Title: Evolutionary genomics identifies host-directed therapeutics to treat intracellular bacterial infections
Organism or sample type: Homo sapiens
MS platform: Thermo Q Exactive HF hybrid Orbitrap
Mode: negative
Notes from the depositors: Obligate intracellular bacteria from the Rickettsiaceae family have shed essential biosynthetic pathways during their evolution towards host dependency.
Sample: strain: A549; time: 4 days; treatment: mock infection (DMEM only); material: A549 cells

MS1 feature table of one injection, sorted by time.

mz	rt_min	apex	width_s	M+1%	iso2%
485.3642	4.23	3.0e5	4	-	-
731.5361	4.23	2.4e5	3	-	-
785.5236	4.23	1.8e5	9	-	-
806.4994	4.24	1.4e6	4	-	-
740.3259	4.24	3.4e5	4	41	-
877.5232	4.24	2.2e5	7	-	-
745.5464	4.24	2.2e5	3	-	-
658.4469	4.24	2.0e5	5	-	-
757.3162	4.25	6.3e5	3	-	-
853.5226	4.25	5.8e5	4	47	-
754.3411	4.25	3.1e5	4	-	-
733.5035	4.25	2.9e5	5	-	-
989.5394	4.25	2.9e5	3	-	-
889.5073	4.26	3.2e5	3	-	-
773.3108	4.26	2.5e5	5	-	-
738.3099	4.26	2.2e5	3	-	-
839.5070	4.26	1.8e5	3	-	-
679.5524	4.27	2.7e5	21	-	-
811.5376	4.27	2.1e5	5	-	-
1153.7223	4.28	4.3e5	4	-	-
832.5146	4.28	1.2e6	4	-	-
927.5381	4.28	5.2e5	5	-	-
1544.0414	4.28	4.3e5	9	89	58
795.4760	4.28	1.8e5	7	-	-
1465.9715	4.30	2.8e5	2	89	-
770.3372	4.30	2.6e5	5	-	-
1506.0115	4.30	2.1e5	2	-	-
939.5235	4.31	8.6e5	4	53	-
915.5234	4.31	8.0e5	5	53	-
754.4652	4.31	6.4e5	7	53	-
810.5374	4.31	4.9e5	3	-	-
1567.0078	4.31	4.1e5	7	123	-
809.5384	4.31	3.8e5	4	-	-
459.3271	4.31	3.3e5	7	-	-
1591.0049	4.31	5.3e5	3	71	59
830.3414	4.31	3.0e5	2	-	-
925.5082	4.31	2.4e5	7	-	-
301.7919	4.32	1.0e6	4	-	-
646.3028	4.32	7.4e5	4	33	-
736.3313	4.32	6.1e5	3	37	-
505.3972	4.32	2.1e5	9	-	-
799.3269	4.32	2.1e5	3	-	-
625.5054	4.32	1.9e5	8	-	-
692.4883	4.33	9.0e5	4	42	-
666.4722	4.33	5.4e5	3	-	-
223.0279	4.33	4.9e5	5	-	-
669.4513	4.33	4.1e5	16	-	-
250.1446	4.33	2.3e5	5	-	-
901.5081	4.33	2.2e5	4	-	-
871.5510	4.34	1.6e6	4	55	20
239.0594	4.34	4.9e5	5	-	-
775.5624	4.34	4.7e5	3	51	-
803.1982	4.34	3.4e5	4	-	-
255.2252	4.34	1.8e5	4	-	-
652.4571	4.34	2.8e5	4	-	-
612.3942	4.34	2.8e5	5	-	-
1594.0469	4.35	5.8e5	6	51	-
678.4723	4.35	5.7e5	4	-	-
742.3058	4.35	4.5e5	3	-	-
728.2889	4.35	3.5e5	2	-	-
672.4165	4.35	2.9e5	33	64	-
295.2277	4.35	2.4e5	38	-	-
353.2002	4.35	2.3e5	13	-	-
1555.0169	4.35	2.1e5	2	-	-
508.3738	4.36	2.6e5	13	-	-
965.5384	4.37	7.8e5	4	58	-
425.3637	4.37	4.6e5	15	-	-
1465.9710	4.37	2.9e5	3	-	-
1491.9939	4.37	2.6e5	3	-	-
546.3840	4.37	5.0e5	4	-	-
1051.2561	4.37	3.1e5	3	-	-
951.5242	4.37	2.8e5	4	-	-
983.4608	4.37	2.8e5	2	-	-
488.3597	4.37	2.3e5	3	-	-
794.5571	4.37	1.9e5	3	-	-
220.8914	4.38	5.0e5	5	-	-
756.3030	4.38	3.4e5	2	-	-
292.1919	4.38	2.5e5	14	-	-
409.3113	4.38	1.8e5	4	-	-
220.8846	4.39	6.8e5	5	-	-
221.1355	4.39	4.0e5	5	-	-
808.5722	4.39	3.8e5	3	-	-
221.1418	4.39	2.9e5	6	-	-
758.4582	4.39	2.6e5	4	-	-
884.0079	4.39	2.5e5	3	-	-
1570.0489	4.39	2.4e5	6	-	-
834.4759	4.39	2.2e5	3	-	-
722.5441	4.39	2.8e5	3	-	-
658.4002	4.39	2.5e5	6	-	-
277.2172	4.39	1.9e5	16	-	-
301.7883	4.40	1.2e6	6	-	-
1558.0693	4.40	6.2e5	4	95	53
1407.0175	4.40	4.9e5	4	65	-
1508.0531	4.40	4.1e5	4	74	-
736.5611	4.40	3.9e5	4	-	-
895.5362	4.40	3.5e5	8	-	-
327.2329	4.40	3.4e5	37	-	-
338.1975	4.40	2.2e5	19	-	-
659.5114	4.41	1.3e6	4	36	-
716.5359	4.42	1.5e6	4	40	15
815.5544	4.42	2.9e5	4	-	-
359.1539	4.42	2.3e5	11	-	-
590.4202	4.42	8.0e5	4	42	-
1433.0342	4.42	5.8e5	4	80	-
801.5400	4.42	3.6e5	4	55	-
762.5128	4.42	2.9e5	5	-	-
411.3845	4.42	2.7e5	11	-	-
732.4449	4.42	2.7e5	4	-	-
1518.0059	4.44	2.0e5	3	110	-
769.5045	4.45	1.2e6	4	48	-
785.5357	4.45	1.1e6	3	-	-
787.5346	4.45	1.0e6	14	-	-
780.4811	4.45	8.1e5	4	40	-
590.2561	4.45	6.9e5	4	31	-
584.2996	4.45	6.1e5	4	27	-
867.5407	4.45	5.9e5	4	82	-
941.5392	4.45	3.1e5	3	-	-
817.5251	4.45	2.5e5	4	-	-
1491.9943	4.45	2.4e5	2	-	-
389.3426	4.45	9.0e5	4	39	-
394.2627	4.45	3.1e5	9	-	-
837.5495	4.45	2.8e5	8	-	-
316.1041	4.45	2.3e5	7	-	-
437.2908	4.45	2.2e5	5	-	-
734.4808	4.47	1.2e6	3	48	-
829.5676	4.47	4.5e5	4	-	-
684.4624	4.47	4.0e5	7	-	-
675.3905	4.47	3.8e5	9	-	-
670.4547	4.47	1.7e5	7	-	-
862.6192	4.48	5.9e5	4	50	-
836.5455	4.48	5.2e5	7	-	-
834.5867	4.48	4.8e5	3	-	-
848.6015	4.48	4.3e5	4	-	-
820.5717	4.48	4.1e5	2	-	-
775.5320	4.48	2.2e5	6	-	-
325.3109	4.48	1.8e5	3	-	-
463.3092	4.48	1.8e5	2	-	-
788.5381	4.48	3.4e5	18	-	-
625.5057	4.48	2.0e5	6	-	-
351.3267	4.49	4.8e5	4	-	-
828.5634	4.50	1.3e6	4	-	-
841.5706	4.50	4.6e5	4	-	-
893.5562	4.50	3.2e5	4	66	-
830.3409	4.50	3.1e5	3	-	-
818.5187	4.50	3.0e5	4	-	-
233.1544	4.50	2.9e5	22	-	-
804.5034	4.50	2.6e5	4	-	-
806.4987	4.50	2.1e5	4	-	-
795.5206	4.50	5.1e5	5	-	-
662.4765	4.50	4.9e5	3	58	-
1437.0693	4.50	4.0e5	3	88	-
1585.0868	4.50	3.3e5	3	-	-
685.5271	4.51	1.3e6	4	41	14
827.5555	4.51	4.4e5	5	-	-
1459.0504	4.51	3.2e5	4	-	-
1461.1233	4.51	3.1e5	2	-	-
808.5688	4.51	2.6e5	4	-	-
409.3111	4.52	5.1e5	3	-	-
453.3952	4.52	3.0e5	4	-	-
620.4383	4.52	2.8e5	5	-	-
758.5378	4.52	2.6e5	8	-	-
1448.0750	4.53	2.2e5	3	111	-
316.1040	4.53	2.2e5	8	-	-
639.5205	4.53	1.9e5	6	-	-
1460.1259	4.53	1.7e5	3	-	-
809.5182	4.54	1.5e6	3	-	-
493.3592	4.54	5.0e5	11	-	-
446.3764	4.54	3.8e5	3	-	-
329.2487	4.54	1.7e5	4	-	-
619.4350	4.54	7.7e5	5	-	-
753.5426	4.54	5.4e5	4	-	-
766.5043	4.54	3.8e5	3	-	-
1496.0436	4.54	3.2e5	2	-	-
1560.0807	4.54	2.9e5	6	-	-
269.2486	4.54	2.3e5	5	-	-
310.2023	4.54	2.2e5	9	-	-
437.2906	4.54	1.7e5	4	-	-
1522.0576	4.55	4.4e5	3	81	-
267.2329	4.55	2.0e5	12	-	-
508.3753	4.56	3.0e5	5	-	-
534.3027	4.56	9.0e5	3	-	-
863.5637	4.56	5.0e5	4	-	-
860.4895	4.56	2.1e5	3	-	-
1462.0135	4.56	2.1e5	3	-	-
344.1354	4.57	5.4e5	34	-	-
935.5659	4.57	2.2e5	4	-	-
731.4895	4.58	2.4e5	2	-	-
775.5833	4.58	2.0e5	4	-	-
377.3423	4.58	2.0e5	2	-	-
1548.0741	4.59	1.1e6	4	81	41
1466.0421	4.59	6.8e5	3	67	-
1452.0304	4.59	5.4e5	4	-	-
830.5181	4.59	4.7e5	5	-	-
507.4782	4.59	4.2e5	3	-	-
773.1492	4.59	2.8e5	4	-	-
1477.0482	4.59	7.1e5	4	90	-
873.4613	4.59	2.8e5	4	76	-
765.5043	4.59	2.8e5	5	-	-
773.9217	4.59	2.7e5	5	-	-
241.2171	4.59	2.4e5	15	-	-
773.1323	4.59	2.1e5	5	-	-
1488.0305	4.59	1.9e5	5	-	-
674.5141	4.60	4.5e5	4	57	-
793.5247	4.61	4.4e5	2	-	-
689.4973	4.61	3.8e5	4	-	-
367.3581	4.61	3.2e5	12	-	-
855.5379	4.61	2.6e5	5	-	-
773.9374	4.61	2.2e5	3	-	-
684.4621	4.61	2.1e5	3	-	-
695.4670	4.62	3.7e5	8	64	-
1516.0841	4.62	3.4e5	2	-	-
654.2529	4.62	3.0e5	3	-	-
415.3581	4.62	2.9e5	3	-	-
735.5672	4.63	1.2e6	4	50	-
646.4543	4.63	1.0e6	9	-	-
721.5512	4.63	9.4e5	3	47	-
967.5560	4.63	3.0e5	3	-	-
1180.7432	4.63	2.5e5	2	-	-
221.3890	4.63	1.9e5	4	-	-
897.5515	4.64	1.6e6	8	48	-
795.5305	4.64	4.3e5	3	-	-
280.2363	4.64	2.3e5	15	-	-
768.5200	4.64	2.2e5	4	-	-
810.5303	4.65	1.7e6	12	-	-
671.4670	4.65	1.6e6	10	45	-
819.5410	4.65	9.9e5	5	50	-
739.5414	4.65	5.9e5	3	-	-
761.5729	4.65	4.9e5	4	-	-
417.3373	4.65	3.1e5	3	-	-
647.4577	4.65	2.8e5	8	-	-
685.5278	4.65	2.5e5	3	-	-
836.5533	4.65	2.2e5	6	-	-
309.1730	4.65	1.8e5	2	-	-
1453.0324	4.67	3.4e5	2	-	-
1563.0486	4.67	8.7e5	4	98	68
1492.0612	4.67	7.9e5	4	83	42
1479.0471	4.67	5.0e5	3	-	-
1504.0631	4.67	2.9e5	4	-	-
763.5757	4.67	2.1e5	2	-	-
746.5192	4.68	1.1e6	4	-	-
1589.0636	4.68	8.8e5	4	-	-
688.4934	4.68	8.7e5	9	-	-
863.5479	4.68	6.0e5	4	-	-
700.5291	4.68	3.6e5	4	-	-
941.5392	4.68	3.1e5	12	-	-
854.2909	4.69	5.5e5	8	-	-
651.5215	4.70	3.4e5	30	-	-
387.2753	4.70	3.1e5	36	-	-
1590.0684	4.71	8.2e5	5	-	-
760.4944	4.71	7.9e5	4	-	-
566.4798	4.71	7.3e5	3	-	-
569.4539	4.71	3.1e5	3	-	-
439.3065	4.71	2.5e5	28	-	-
612.3946	4.71	2.0e5	9	-	-
484.3059	4.72	5.2e5	3	-	-
1575.1033	4.72	4.0e5	3	-	-
552.4638	4.72	3.5e5	3	-	-
283.2557	4.72	2.4e5	6	-	-
660.4623	4.73	9.1e5	6	50	-
730.5514	4.73	5.1e5	5	49	-
241.2171	4.73	3.0e5	17	-	-
744.5202	4.73	2.8e5	4	-	-
221.8907	4.73	1.9e5	3	-	-
673.5283	4.73	4.1e5	3	-	-
968.5582	4.73	2.3e5	5	-	-
884.5391	4.73	2.0e5	5	-	-
734.4981	4.74	5.7e5	4	-	-
728.2893	4.74	5.4e5	4	58	-
761.5348	4.74	5.1e5	7	-	-
451.3094	4.74	2.3e5	6	-	-
855.2946	4.75	2.8e5	2	-	-
437.2909	4.75	2.3e5	10	-	-
742.3056	4.76	6.3e5	3	-	-
493.3599	4.76	5.2e5	21	-	-
316.1041	4.76	2.5e5	4	-	-
418.3261	4.76	2.3e5	3	-	-
714.5088	4.76	7.2e5	5	53	-
1504.0603	4.76	6.0e5	3	80	-
766.3415	4.76	4.8e5	4	-	-
780.3572	4.76	3.9e5	4	-	-
746.4994	4.76	3.6e5	4	-	-
856.5348	4.76	3.3e5	9	-	-
735.5023	4.76	2.7e5	2	-	-
508.3762	4.76	2.3e5	8	-	-
359.1534	4.76	2.2e5	6	-	-
710.4775	4.77	1.0e6	4	39	-
726.3106	4.77	9.0e5	4	29	-
1518.0750	4.77	8.5e5	4	99	50
712.2946	4.77	7.6e5	4	-	-
768.3572	4.77	6.8e5	6	-	-
1566.0685	4.77	4.0e5	4	-	-
826.5700	4.78	1.1e6	4	-	-
787.5494	4.78	7.4e5	4	-	-
1591.0738	4.78	5.3e5	9	102	-
798.3680	4.78	3.6e5	5	-	-
697.4821	4.78	3.1e5	5	-	-
789.5931	4.78	2.2e5	3	-	-
381.3736	4.78	1.9e5	3	-	-
280.2362	4.78	1.9e5	5	-	-
1490.0444	4.79	6.9e5	5	86	-
782.3732	4.79	6.0e5	6	57	-
736.5148	4.79	5.3e5	3	-	-
445.3540	4.79	5.0e5	22	-	-
664.2738	4.79	3.4e5	4	-	-
673.4775	4.79	2.6e5	8	-	-
297.1528	4.79	2.0e5	8	-	-
750.5288	4.80	8.8e5	4	47	-
782.4973	4.80	3.3e5	3	-	-
256.0829	4.80	2.4e5	37	-	-
1522.0314	4.81	6.4e5	3	95	-
505.3531	4.81	2.4e5	11	-	-
885.0528	4.82	3.7e5	3	-	-
295.2277	4.82	2.4e5	18	-	-
221.6392	4.82	7.9e5	6	-	-
985.4763	4.82	4.3e5	4	-	-
849.5664	4.83	7.8e5	6	-	-
762.5836	4.83	2.8e5	4	-	-
221.3884	4.84	1.6e6	6	17	-
221.3954	4.84	1.3e6	6	20	-
221.6461	4.84	6.4e5	6	-	-
885.0770	4.84	6.4e5	5	-	-
223.0279	4.84	5.2e5	5	-	-
679.5523	4.84	2.9e5	19	-	-
310.2023	4.84	2.5e5	14	-	-
721.5037	4.84	2.3e5	4	-	-
967.5538	4.84	5.2e5	8	-	-
1492.0507	4.84	3.4e5	7	-	-
708.5194	4.84	2.2e5	3	-	-
301.7914	4.85	1.4e6	20	-	-
239.0595	4.85	6.5e5	4	-	-
877.2167	4.85	3.4e5	4	-	-
566.4792	4.85	2.4e5	2	-	-
879.2135	4.85	2.1e5	3	-	-
235.1208	4.85	1.7e5	4	-	-
883.5358	4.86	2.5e5	5	-	-
813.5397	4.88	4.5e5	3	-	-
764.3615	4.88	4.3e5	3	-	-
754.2975	4.88	3.4e5	5	-	-
1499.0516	4.88	3.4e5	4	-	-
1560.0591	4.88	2.6e5	2	-	-
1519.0751	4.88	2.1e5	6	-	-
1540.0572	4.88	2.0e5	3	-	-
256.0829	4.88	1.8e5	9	-	-
672.4166	4.89	3.4e5	19	-	-
1572.0484	4.89	3.4e5	5	-	-
292.1919	4.89	2.8e5	15	-	-
645.4515	4.89	2.0e5	7	-	-
267.2329	4.89	2.0e5	3	-	-
574.4142	4.89	1.7e5	2	-	-
434.3088	4.90	3.8e5	3	-	-
1498.0498	4.90	1.1e6	3	-	-
596.4725	4.90	6.9e5	4	37	-
674.3343	4.90	5.6e5	4	-	-
764.5322	4.90	3.5e5	4	-	-
740.3269	4.90	3.3e5	3	-	-
639.5214	4.90	2.1e5	10	-	-
301.7879	4.91	8.8e5	4	-	-
1509.0378	4.91	5.8e5	4	100	55
1548.0515	4.91	4.7e5	6	112	63
1536.0589	4.91	3.5e5	4	-	-
673.4808	4.91	2.3e5	8	-	-
287.9944	4.91	2.1e5	7	-	-
554.4795	4.91	2.0e5	2	-	-
1448.0019	4.91	1.9e5	3	-	-
1516.0594	4.92	5.9e5	8	108	-
1522.0360	4.92	5.7e5	4	97	57
770.3361	4.92	4.5e5	3	-	-
756.3211	4.92	4.2e5	3	-	-
306.2520	4.92	3.5e5	14	-	-
1542.0720	4.92	3.2e5	7	-	-
1573.0525	4.92	3.1e5	4	-	-
1567.0757	4.92	2.3e5	5	-	-
698.4870	4.92	1.7e5	4	-	-
851.5663	4.93	4.2e5	7	-	-
732.5192	4.93	2.7e5	6	-	-
681.5672	4.93	1.8e5	4	-	-
1082.6846	4.94	1.2e6	4	52	24
816.5684	4.94	1.0e6	10	24	-
782.4974	4.94	4.4e5	5	-	-
1068.6706	4.95	4.7e5	3	41	-
508.3498	4.95	3.6e5	7	-	-
697.4821	4.95	2.7e5	7	-	-
937.5819	4.95	1.8e5	4	-	-
846.5599	4.96	1.2e6	5	36	-
854.2914	4.96	4.9e5	3	-	-
746.5357	4.96	4.2e5	7	-	-
228.0697	4.96	3.7e5	16	-	-
338.1975	4.96	2.9e5	23	-	-
398.2912	4.96	2.0e5	2	-	-
359.1537	4.96	1.9e5	8	-	-
734.5354	4.96	6.1e5	10	-	-
316.1041	4.96	2.3e5	10	-	-
419.3199	4.97	2.5e5	9	-	-
297.1528	4.97	2.1e5	7	-	-
813.5664	4.98	1.1e6	3	-	-
808.5129	4.98	3.9e5	6	48	-
804.5686	4.98	2.9e5	3	-	-
1543.0776	4.98	2.6e5	8	91	-
680.4887	4.98	2.4e5	4	-	-
488.3599	4.98	2.1e5	8	-	-
